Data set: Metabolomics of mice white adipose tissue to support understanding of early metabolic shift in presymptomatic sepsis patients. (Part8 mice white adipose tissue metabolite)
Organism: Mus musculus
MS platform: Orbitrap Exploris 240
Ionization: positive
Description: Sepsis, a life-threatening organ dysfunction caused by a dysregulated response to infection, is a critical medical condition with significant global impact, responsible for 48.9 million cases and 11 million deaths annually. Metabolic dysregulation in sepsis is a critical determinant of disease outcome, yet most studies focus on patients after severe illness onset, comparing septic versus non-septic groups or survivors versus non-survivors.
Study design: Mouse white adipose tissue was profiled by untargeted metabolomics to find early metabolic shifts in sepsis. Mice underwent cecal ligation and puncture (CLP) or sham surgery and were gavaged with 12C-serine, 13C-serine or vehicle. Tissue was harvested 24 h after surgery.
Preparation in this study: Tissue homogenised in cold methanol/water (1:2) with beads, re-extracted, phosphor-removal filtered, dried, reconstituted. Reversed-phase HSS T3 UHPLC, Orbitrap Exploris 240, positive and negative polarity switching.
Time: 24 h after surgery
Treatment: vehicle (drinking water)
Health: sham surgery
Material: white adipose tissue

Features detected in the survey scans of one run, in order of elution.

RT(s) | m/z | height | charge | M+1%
373 | 185.114 | 1.4e5 | - | -
373 | 173.081 | 1.3e5 | - | -
373 | 190.107 | 1.0e5 | - | -
373 | 114.066 | 7.7e4 | - | -
374 | 135.102 | 6.1e5 | - | -
374 | 73.065 | 3.1e5 | - | -
374 | 374.239 | 2.6e5 | 1 | 20
374 | 425.737 | 2.1e5 | - | -
374 | 607.675 | 1.6e5 | 3 | 110
374 | 357.212 | 1.6e5 | - | -
374 | 472.240 | 1.5e5 | - | -
374 | 549.986 | 1.2e5 | - | -
374 | 432.280 | 2.0e5 | - | -
375 | 657.976 | 9.1e4 | - | -
375 | 657.775 | 6.3e4 | - | -
376 | 372.187 | 3.6e5 | - | -
376 | 217.155 | 1.9e5 | - | -
376 | 187.144 | 1.7e5 | - | -
376 | 170.118 | 1.2e5 | - | -
376 | 843.774 | 1.1e5 | - | -
376 | 633.082 | 1.1e5 | - | -
376 | 844.442 | 1.0e5 | - | -
377 | 209.138 | 4.3e5 | - | -
377 | 133.076 | 1.8e5 | - | -
377 | 157.086 | 1.0e5 | - | -
377 | 69.070 | 7.5e4 | - | -
378 | 358.207 | 8.1e5 | 1 | 14
378 | 330.212 | 2.2e5 | 1 | 15
378 | 341.181 | 1.6e5 | - | -
378 | 122.096 | 1.1e5 | - | -
378 | 360.238 | 7.1e4 | - | -
379 | 294.861 | 4.1e5 | 3 | 61
379 | 227.175 | 3.6e5 | 1 | 13
379 | 828.090 | 1.7e5 | 2 | 54
379 | 792.077 | 1.5e5 | - | -
379 | 950.491 | 1.3e5 | - | -
379 | 950.292 | 1.3e5 | - | -
379 | 791.910 | 1.1e5 | 3 | 123
379 | 792.412 | 7.5e4 | - | -
379 | 405.524 | 7.5e4 | - | -
380 | 169.086 | 3.4e5 | - | -
380 | 344.207 | 1.5e5 | - | -
380 | 204.123 | 1.4e5 | - | -
380 | 109.065 | 1.4e5 | - | -
380 | 199.144 | 1.4e5 | - | -
380 | 827.922 | 1.2e5 | 3 | 133
380 | 828.424 | 1.1e5 | - | -
380 | 476.307 | 1.0e5 | - | -
380 | 267.144 | 9.3e4 | - | -
380 | 266.148 | 8.7e4 | - | -
380 | 950.693 | 8.2e4 | - | -
380 | 183.102 | 4.6e5 | 1 | 10
380 | 794.413 | 1.8e5 | - | -
380 | 953.093 | 1.3e5 | - | -
380 | 794.245 | 1.1e5 | 3 | 135
380 | 953.295 | 1.1e5 | - | -
380 | 794.747 | 1.0e5 | - | -
380 | 388.233 | 1.0e5 | - | -
380 | 284.170 | 1.0e5 | - | -
380 | 952.893 | 9.1e4 | - | -
380 | 152.020 | 7.6e4 | - | -
380 | 405.273 | 6.8e4 | - | -
380 | 154.123 | 6.6e4 | - | -
381 | 239.137 | 2.1e5 | - | -
381 | 555.364 | 1.5e5 | - | -
382 | 503.325 | 4.8e5 | 1 | 29
382 | 252.166 | 3.6e5 | 2 | 31
382 | 418.265 | 3.1e5 | 1 | 17
382 | 172.133 | 2.0e5 | - | -
382 | 156.138 | 1.5e5 | - | -
382 | 185.117 | 1.0e5 | - | -
382 | 130.963 | 8.9e4 | - | -
382 | 540.029 | 8.4e4 | 3 | 102
382 | 149.023 | 7.2e4 | - | -
382 | 223.094 | 7.1e4 | - | -
382 | 225.110 | 1.4e5 | - | -
382 | 588.841 | 1.2e5 | - | -
382 | 287.081 | 1.1e5 | - | -
383 | 253.164 | 5.0e5 | - | -
383 | 416.228 | 3.7e5 | 1 | 22
383 | 188.152 | 3.6e5 | - | -
383 | 416.213 | 3.3e5 | - | -
383 | 128.131 | 9.9e4 | - | -
384 | 634.315 | 4.1e5 | 3 | 98
384 | 102.091 | 1.7e5 | - | -
384 | 283.213 | 1.2e5 | - | -
384 | 395.750 | 9.5e4 | - | -
384 | 199.097 | 8.2e4 | - | -
384 | 181.086 | 6.9e4 | - | -
384 | 476.239 | 6.4e4 | - | -
385 | 419.775 | 3.1e5 | 2 | 45
385 | 180.102 | 3.1e5 | - | -
385 | 120.081 | 1.0e5 | - | -
385 | 197.128 | 8.8e4 | - | -
385 | 149.074 | 3.3e5 | - | -
385 | 301.119 | 2.5e5 | - | -
385 | 261.127 | 1.9e5 | - | -
385 | 278.233 | 1.4e5 | - | -
385 | 237.133 | 6.4e4 | - | -
385 | 649.339 | 6.2e4 | - | -
